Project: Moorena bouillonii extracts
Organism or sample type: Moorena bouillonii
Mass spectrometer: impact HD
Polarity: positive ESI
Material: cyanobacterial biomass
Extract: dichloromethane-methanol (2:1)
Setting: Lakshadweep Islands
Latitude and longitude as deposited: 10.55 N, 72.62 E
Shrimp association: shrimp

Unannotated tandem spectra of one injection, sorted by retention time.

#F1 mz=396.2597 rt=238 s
ABUNDANT (above 40% of base peak): m/z 255.137
LESS ABUNDANT (10-40%): m/z 257.134, 254.154, 100.986, 256.145, 272.164, 131.060, 121.075
LOW ABUNDANCE (below 10%): m/z 396.260, 149.074, 105.042, 79.022, 102.983, 93.040, 107.058, 81.038, 99.050, 95.057, 218.173, 125.070, 91.023, 133.076, 274.163, 142.097, 273.163, 145.079, 119.059, 97.072

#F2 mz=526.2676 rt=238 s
ABUNDANT (above 40% of base peak): m/z 406.203, 412.255, 146.058, 404.205
LESS ABUNDANT (10-40%): m/z 432.237, 414.255, 396.259, 162.091, 332.249, 488.209, 407.205, 434.235, 448.233, 405.208, 198.094, 460.233, 408.200, 440.250, 413.259, 494.257, 368.228, 424.257, 130.061, 450.231, 102.062, 462.230
LOW ABUNDANCE (below 10%): m/z 370.226, 333.252

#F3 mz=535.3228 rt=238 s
ABUNDANT (above 40% of base peak): m/z 535.322
LESS ABUNDANT (10-40%): m/z 279.144
LOW ABUNDANCE (below 10%): m/z 280.147, 414.254, 496.264, 412.256, 532.389, 264.090, 450.230, 494.262, 415.252, 311.288, 532.238, 491.326, 416.274, 497.257, 413.264, 452.233, 376.279, 451.243, 459.283, 107.024, 377.283, 496.207, 224.059, 105.040, 109.074, 312.291

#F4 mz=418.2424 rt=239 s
ABUNDANT (above 40% of base peak): m/z 311.284, 132.077, 418.242
LESS ABUNDANT (10-40%): m/z 416.368, 312.286, 374.258, 114.063, 150.089
LOW ABUNDANCE (below 10%): m/z 88.044, 133.081, 375.266, 313.291, 123.087, 381.166, 345.199, 70.030

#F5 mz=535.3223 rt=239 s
ABUNDANT (above 40% of base peak): m/z 535.321
LESS ABUNDANT (10-40%): m/z 279.144
LOW ABUNDANCE (below 10%): m/z 280.147, 311.285, 414.259, 532.393, 412.256, 491.334, 415.253, 450.229, 182.045, 266.086, 376.286, 110.977

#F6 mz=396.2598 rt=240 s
ABUNDANT (above 40% of base peak): m/z 255.137
LESS ABUNDANT (10-40%): m/z 257.135, 254.153, 256.143, 100.986, 272.164, 131.061, 396.261, 121.074
LOW ABUNDANCE (below 10%): m/z 93.040, 274.162, 258.136, 149.072, 218.173, 133.077, 124.990, 95.057, 91.024, 125.071, 102.985, 119.059, 105.041, 97.072, 161.111, 107.058, 126.987, 109.076, 127.004

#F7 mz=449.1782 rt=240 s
ABUNDANT (above 40% of base peak): m/z 413.201
LESS ABUNDANT (10-40%): m/z 415.200, 377.220, 447.266, 414.204, 302.162
LOW ABUNDANCE (below 10%): m/z 381.173, 378.229, 130.062, 348.281, 384.258, 398.272, 370.245, 383.163, 248.084, 338.136, 164.057, 304.154, 334.266, 196.056, 105.041, 420.247, 406.291, 207.115, 93.041, 109.073, 345.192, 384.223

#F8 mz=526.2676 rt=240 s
ABUNDANT (above 40% of base peak): m/z 406.202
LESS ABUNDANT (10-40%): m/z 404.204, 405.208, 332.249, 408.199, 368.227, 488.207, 407.206, 414.255, 370.223
LOW ABUNDANCE (below 10%): m/z 486.213, 412.256, 146.058, 487.211, 333.253, 432.237, 489.213, 490.207, 450.234, 442.180, 415.259, 369.230, 396.259, 409.201, 434.243, 371.231, 448.231, 198.095

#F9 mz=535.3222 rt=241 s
ABUNDANT (above 40% of base peak): m/z 535.322
LESS ABUNDANT (10-40%): m/z 279.144
LOW ABUNDANCE (below 10%): m/z 280.148, 311.284, 491.332, 312.290, 532.327, 414.255, 532.385, 243.158, 281.150, 102.063, 496.261, 533.326

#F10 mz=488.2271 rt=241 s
ABUNDANT (above 40% of base peak): m/z 370.243, 334.265
LESS ABUNDANT (10-40%): m/z 372.241, 416.271, 371.246, 452.249, 335.268
LOW ABUNDANCE (below 10%): m/z 417.274, 453.252, 454.248, 406.220, 373.243, 146.059, 408.220, 418.220, 398.277, 336.273, 420.224, 198.093, 407.229

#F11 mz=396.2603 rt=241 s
ABUNDANT (above 40% of base peak): m/z 255.137
LESS ABUNDANT (10-40%): m/z 254.153, 257.136, 121.075, 100.986, 256.145, 272.165, 131.060
LOW ABUNDANCE (below 10%): m/z 79.022, 149.073, 105.041, 102.984, 145.078, 396.263, 93.039, 125.068, 142.098, 95.056, 91.021, 133.076, 129.046, 97.033, 107.057, 135.093, 127.006, 83.054, 218.173, 147.093

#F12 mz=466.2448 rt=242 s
ABUNDANT (above 40% of base peak): m/z 370.243
LESS ABUNDANT (10-40%): m/z 398.239, 334.265, 372.241, 371.246, 406.221, 362.260, 162.091, 408.218, 400.236
LOW ABUNDANCE (below 10%): m/z 399.243, 335.268, 434.217, 436.214, 102.062, 407.224, 144.078, 466.244, 373.242, 363.264, 430.265, 356.226, 401.241, 130.062, 435.220, 409.222, 131.046, 163.094
